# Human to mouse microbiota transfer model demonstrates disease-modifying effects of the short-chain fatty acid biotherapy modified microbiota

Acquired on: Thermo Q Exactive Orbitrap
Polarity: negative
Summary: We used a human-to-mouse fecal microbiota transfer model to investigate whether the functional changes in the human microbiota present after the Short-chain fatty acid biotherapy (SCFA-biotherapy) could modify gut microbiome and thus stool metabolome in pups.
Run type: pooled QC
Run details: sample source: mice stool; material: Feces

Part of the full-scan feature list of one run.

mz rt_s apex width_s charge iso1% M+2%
206.1032 581 2.9e5 21 - - -
176.9861 582 8.9e5 13 - - -
110.9578 582 5.1e5 15 - - -
170.0457 582 4.8e5 35 - - -
298.0921 582 3.8e5 84 - - -
273.1340 582 3.1e5 48 - - -
371.0973 582 3.1e5 25 - - -
184.0249 582 3.1e5 32 - - -
230.0754 582 2.8e5 19 - - -
385.2564 582 2.8e5 24 - - -
168.0301 582 2.7e5 18 - - -
245.0933 583 2.3e6 17 - - -
275.0771 583 7.8e5 65 - - -
147.0569 583 4.2e5 56 - - -
271.1303 583 3.5e5 49 - - -
234.0879 583 3.3e5 18 - - -
216.0510 584 2.2e6 21 - - -
477.1290 584 4.6e5 9 - - -
325.1402 584 3.7e5 58 - - -
205.0908 584 3.5e5 18 - - -
177.0768 584 2.7e5 21 - - -
373.1129 584 2.7e5 14 - - -
176.0562 585 1.2e6 42 - - -
342.1668 585 9.5e5 54 - - -
315.1200 585 6.0e5 40 - - -
317.1026 585 5.1e5 17 - - -
375.1187 585 4.8e5 20 - - -
186.0406 585 4.7e5 40 - - -
260.0771 585 4.1e5 24 - - -
220.0363 585 3.8e5 21 - - -
262.0577 585 3.5e5 18 - - -
308.0797 585 2.8e5 5 - - -
797.1540 586 3.8e5 25 - - -
223.0278 586 3.0e5 7 - - -
251.1031 587 8.5e5 22 - - -
253.0827 587 5.8e5 20 - - -
220.0641 587 5.4e5 27 - - -
206.9763 588 3.9e5 13 - - -
116.0351 588 3.0e5 21 - - -
200.0563 589 2.4e6 36 - - -
229.1082 589 4.0e5 45 - - -
321.1086 589 2.7e5 15 - - -
567.1345 590 2.9e6 35 1 27 -
451.0657 590 2.1e6 18 1 18 -
398.0744 590 1.0e6 22 2 44 -
303.1572 590 7.0e5 22 - - -
290.1245 590 5.9e5 64 - - -
216.0597 590 5.9e5 28 - - -
291.1092 590 5.7e5 43 - - -
216.0336 590 5.3e5 25 - - -
466.0554 590 3.6e5 13 - - -
363.1191 590 2.7e5 10 - - -
220.0823 590 1.4e6 39 - - -
327.0442 590 3.2e5 15 - - -
348.0930 590 3.1e5 11 - - -
469.0759 590 2.7e5 10 - - -
258.0514 591 1.7e6 16 - - -
324.0227 591 4.4e5 21 - - -
271.0453 591 4.0e5 15 - - -
301.0354 591 3.0e5 30 - - -
265.0443 592 7.4e5 13 - - -
193.0174 592 7.2e5 32 - - -
214.0448 592 6.5e5 19 - - -
353.0330 592 6.1e5 19 - - -
279.0382 592 6.0e5 14 - - -
408.1768 592 3.1e5 17 - - -
181.0175 593 4.8e5 15 - - -
282.0287 593 4.5e5 17 - - -
349.1133 593 4.4e5 16 - - -
215.1035 593 4.1e5 30 - - -
210.9914 593 3.7e5 13 - - -
381.1661 593 3.4e5 7 - - -
399.1867 593 3.4e5 25 - - -
569.1121 593 3.3e5 11 - - -
327.0718 594 1.1e6 18 - - -
306.0570 594 8.0e5 11 - - -
244.0654 594 4.3e5 17 - - -
174.0986 595 2.4e6 15 - - -
284.1131 595 4.7e5 35 - - -
493.0984 595 4.0e5 27 - - -
186.9705 595 3.6e5 31 - - -
192.0666 595 3.5e5 45 - - -
143.0712 595 3.0e5 10 - - -
397.1253 595 3.0e5 23 - - -
281.0350 595 2.7e5 9 - - -
240.0876 596 2.2e6 47 - - -
446.1411 596 1.9e6 12 1 23 -
129.0192 596 4.8e5 47 - - -
273.0808 596 4.3e5 19 - - -
149.0453 596 3.6e5 28 - - -
194.0455 596 3.4e5 37 - - -
330.1201 596 3.3e5 23 - - -
259.1183 597 1.3e6 19 - - -
184.0725 597 7.5e5 24 - - -
147.0448 597 6.8e5 15 - - -
316.1032 597 4.3e5 23 - - -
249.0072 597 4.0e5 22 - - -
342.0794 597 3.5e5 20 - - -
284.0535 597 3.3e5 15 - - -
424.2082 597 3.2e5 19 - - -
114.0195 597 3.2e5 16 - - -
246.0449 597 3.2e5 24 - - -
156.0776 597 2.7e5 15 - - -
247.0277 598 3.2e5 10 - - -
421.1602 598 3.1e5 10 - - -
165.0226 599 1.8e6 36 - - -
158.0457 599 1.0e6 33 - - -
167.0347 599 9.1e5 16 - - -
292.1040 599 8.8e5 44 - - -
530.1281 599 3.6e5 14 - - -
100.0528 599 3.5e5 15 - - -
228.0511 599 3.5e5 27 - - -
259.1301 599 3.2e5 25 - - -
352.1034 599 2.8e5 45 - - -
387.1078 600 1.3e6 19 1 32 -
122.0659 600 8.4e5 10 - - -
275.1018 600 7.5e5 15 - - -
263.0226 600 5.0e5 11 - - -
207.0344 600 3.8e5 5 - - -
248.0574 600 3.2e5 20 - - -
406.1313 600 2.7e5 9 - - -
198.0770 600 1.7e6 18 1 13 -
431.1187 600 1.6e6 21 - - -
265.1190 600 1.5e6 13 1 19 -
201.1131 600 1.4e6 57 - - -
193.0502 600 1.0e6 16 - - -
206.9805 600 8.5e5 13 - - -
379.1502 600 6.7e5 15 - - -
408.1149 600 5.1e5 17 - - -
327.1175 600 5.0e5 18 - - -
347.1243 600 4.1e5 29 - - -
270.0615 600 4.0e5 24 - - -
219.1753 600 3.2e5 61 - - -
323.0769 601 1.6e6 26 - - -
659.3312 601 5.7e5 17 - - -
412.0543 601 5.1e5 12 - - -
204.9810 601 4.9e5 12 - - -
305.1603 601 4.5e5 134 - - -
325.1141 601 4.2e5 33 - - -
301.1049 601 3.5e5 12 - - -
225.0511 601 2.7e5 7 - - -
339.1557 601 2.7e5 9 - - -
173.0816 602 1.1e6 49 - - -
331.1019 602 7.5e5 25 - - -
245.0777 602 3.7e5 20 - - -
429.1977 602 3.1e5 5 - - -
111.0450 602 2.7e5 27 - - -
228.9785 603 1.6e6 16 - - -
173.5397 603 4.6e5 18 - - -
513.0908 603 3.4e5 10 - - -
343.1505 604 6.2e5 22 - - -
432.1221 604 4.4e5 20 - - -
348.1285 604 2.9e5 23 - - -
171.0410 604 2.8e5 13 - - -
399.1422 604 2.7e5 11 - - -
174.0406 605 1.0e6 21 - - -
236.0777 605 1.0e6 18 - - -
237.0875 605 4.0e5 32 - - -
324.0803 605 3.5e5 17 - - -
269.1139 605 2.9e5 10 - - -
244.0823 606 2.0e6 64 - - -
410.0759 606 1.4e6 14 - - -
201.0512 606 7.8e5 17 - - -
189.0959 606 2.8e5 8 - - -
243.0982 607 4.3e5 50 - - -
276.0733 607 4.3e5 12 - - -
395.0974 607 3.7e5 41 - - -
149.0717 608 7.4e5 18 - - -
257.1141 608 4.7e5 28 - - -
323.1252 608 2.9e5 18 - - -
218.1029 609 8.0e5 60 - - -
207.0329 609 6.2e5 5 - - -
495.1180 609 4.9e5 19 - - -
413.1652 609 4.3e5 35 - - -
339.1182 609 3.9e5 29 - - -
538.1258 609 3.3e5 17 - - -
378.1308 609 3.2e5 17 - - -
281.0662 609 3.0e5 22 - - -
353.0870 609 2.7e5 16 - - -
346.1139 609 2.7e5 15 - - -
333.0810 610 8.7e5 16 - - -
327.1312 610 6.4e5 16 - - -
159.0660 610 4.4e5 20 - - -
258.0611 610 3.4e5 8 - - -
429.1021 610 3.2e5 7 - - -
122.9674 610 2.9e5 68 - - -
404.1656 610 2.9e5 14 - - -
350.1352 610 4.5e5 17 - - -
465.1507 610 4.0e5 42 - - -
305.1159 610 3.6e5 15 - - -
280.0830 610 3.5e5 66 - - -
303.1200 610 3.1e5 12 - - -
112.0515 611 5.2e5 16 - - -
273.0971 611 3.8e5 37 - - -
273.0381 612 8.6e5 21 - - -
267.0177 612 7.6e5 31 - - -
292.0824 612 5.0e5 24 - - -
248.0655 612 4.3e5 12 - - -
202.0410 613 1.4e6 9 - - -
157.0129 613 9.9e5 14 - - -
